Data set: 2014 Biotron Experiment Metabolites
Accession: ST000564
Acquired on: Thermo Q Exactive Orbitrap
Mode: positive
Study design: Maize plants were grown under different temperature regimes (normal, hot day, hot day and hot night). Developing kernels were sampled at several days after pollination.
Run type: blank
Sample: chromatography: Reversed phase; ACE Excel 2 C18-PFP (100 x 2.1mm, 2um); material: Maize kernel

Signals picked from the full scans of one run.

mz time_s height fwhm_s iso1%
124.063 949 3.1e6 1 -
126.067 949 2.8e6 1 -
182.079 949 2.6e6 1 -
137.082 949 2.5e6 1 -
163.098 949 2.5e6 3 -
97.077 949 2.4e6 3 -
123.067 949 2.4e6 1 -
97.052 949 2.3e6 1 -
153.077 949 2.3e6 1 -
194.093 949 2.1e6 1 -
137.058 949 2.0e6 1 -
197.092 949 2.0e6 1 -
140.082 949 2.0e6 3 -
143.057 949 2.0e6 1 -
129.042 949 1.0e7 1 -
171.062 949 4.6e6 1 -
195.075 949 3.5e6 1 -
153.053 949 3.3e6 1 9
196.058 949 2.3e6 1 -
98.513 949 2.1e7 1 -
141.959 949 1.9e7 1 5
182.986 949 8.0e6 1 6
110.021 949 7.2e6 1 -
113.965 949 4.4e6 1 -
89.507 949 3.3e6 1 -
159.969 950 2.0e6 1 -
103.088 950 9.1e6 2 4
126.103 950 8.0e6 2 -
101.072 950 4.7e6 2 -
88.077 951 3.6e6 2 -
111.021 951 3.4e6 2 -
153.114 951 3.0e6 2 -
129.103 951 2.4e6 1 5
151.098 951 2.4e6 3 -
155.130 951 2.2e6 2 -
184.986 951 2.1e6 2 7
434.231 951 3.0e6 2 29
85.077 951 2.1e7 2 4
83.061 951 1.6e7 2 -
110.072 951 9.1e6 2 3
99.513 951 7.4e6 2 -
122.072 951 3.6e6 3 -
87.056 951 2.8e6 2 -
100.511 951 2.8e6 2 -
98.048 951 2.4e6 4 -
121.065 951 2.0e6 50 -
81.046 952 1.7e7 3 5
135.079 952 1.2e8 1 7
176.104 952 8.7e7 1 10
149.082 952 6.1e7 1 6
94.053 952 4.8e7 1 5
161.082 952 3.0e7 1 8
108.069 952 2.5e7 1 6
134.071 952 2.5e7 1 -
112.063 952 1.1e7 1 -
107.060 952 9.7e6 1 -
84.056 952 8.9e6 1 -
133.064 952 7.4e6 1 -
120.056 952 7.1e6 1 -
167.092 952 7.1e6 1 -
174.089 952 5.4e6 1 -
93.045 952 4.8e6 1 -
179.092 952 4.7e6 1 7
153.089 952 4.6e6 1 -
85.040 952 4.3e6 1 -
147.078 952 3.8e6 1 -
202.108 952 3.3e6 1 9
92.038 952 3.3e6 1 -
132.056 952 2.6e6 1 -
151.098 952 3.6e6 4 -
140.082 952 2.6e6 7 -
99.056 952 2.2e6 10 -
87.092 952 1.0e7 1 -
128.057 952 9.3e6 1 -
103.087 952 8.6e6 4 -
112.087 952 7.3e6 1 5
101.071 952 6.2e6 4 -
127.073 952 3.5e6 1 -
141.138 952 2.9e6 0 -
114.103 952 2.1e6 1 -
113.072 952 2.1e6 4 -
127.062 952 2.0e6 1 -
141.958 952 6.9e6 7 -
129.041 952 2.6e6 1 -
111.092 954 1.4e7 2 -
126.103 954 9.9e6 4 -
99.513 954 9.8e6 7 -
128.082 954 5.0e6 4 -
88.077 954 4.0e6 1 5
184.986 954 3.5e6 3 -
129.103 954 3.1e6 2 -
143.959 954 2.7e6 3 -
113.107 954 2.5e6 2 6
130.134 954 2.3e6 2 6
113.964 954 2.1e6 7 -
124.088 954 7.6e6 8 -
111.093 956 1.7e7 1 6
87.093 956 9.5e6 1 4
128.119 956 7.3e6 7 6
88.077 956 4.6e6 1 4
129.103 956 3.9e6 1 4
153.114 956 3.8e6 3 -
100.511 956 3.8e6 7 -
155.129 956 3.3e6 1 6
113.108 956 3.0e6 1 5
130.134 956 2.7e6 1 6
97.077 956 2.1e6 7 -
122.072 957 4.6e6 7 -
85.077 957 2.1e7 7 4
83.061 957 1.7e7 2 4
110.072 957 1.2e7 2 3
87.056 957 2.7e6 2 -
129.103 958 3.1e6 1 4
130.134 958 2.1e6 1 5
113.108 958 2.2e6 1 6
88.077 958 3.1e6 1 4
434.231 958 8.6e6 3 28
112.064 959 2.9e6 1 -
167.092 959 2.8e6 1 -
108.069 960 1.1e7 1 7
133.064 960 5.8e6 1 -
174.090 960 4.1e6 1 -
121.065 960 2.4e6 1 -
147.079 960 2.0e6 1 -
135.080 960 3.4e7 1 7
161.082 960 2.4e7 1 9
149.082 960 1.9e7 1 7
82.053 960 1.9e7 4 4
176.105 960 1.6e7 1 10
94.053 960 1.4e7 1 5
81.046 960 1.3e7 1 -
134.071 960 9.5e6 1 -
107.061 960 8.4e6 1 -
120.056 960 5.6e6 1 -
179.093 960 3.4e6 1 9
202.108 960 2.1e6 1 11
92.038 960 2.0e6 1 -
123.079 960 4.7e7 3 -
134.071 971 3.1e6 3 -
94.053 971 5.5e6 3 5
120.056 971 2.8e6 4 5
85.040 971 2.4e6 3 4
81.046 971 2.3e6 4 -
135.080 978 9.5e6 2 7
123.079 978 5.4e6 2 6
94.053 978 5.4e6 2 5
82.053 978 2.8e6 2 5
81.046 978 2.2e6 2 -
120.056 978 2.2e6 2 5
134.071 978 2.0e6 1 -
85.040 978 2.4e6 2 4
135.080 984 9.0e6 2 7
123.079 984 4.1e6 2 6
94.053 984 2.7e6 1 5
120.056 984 2.3e6 2 5
134.071 984 2.1e6 1 -
135.080 990 3.8e6 3 7
135.080 997 2.9e6 2 7
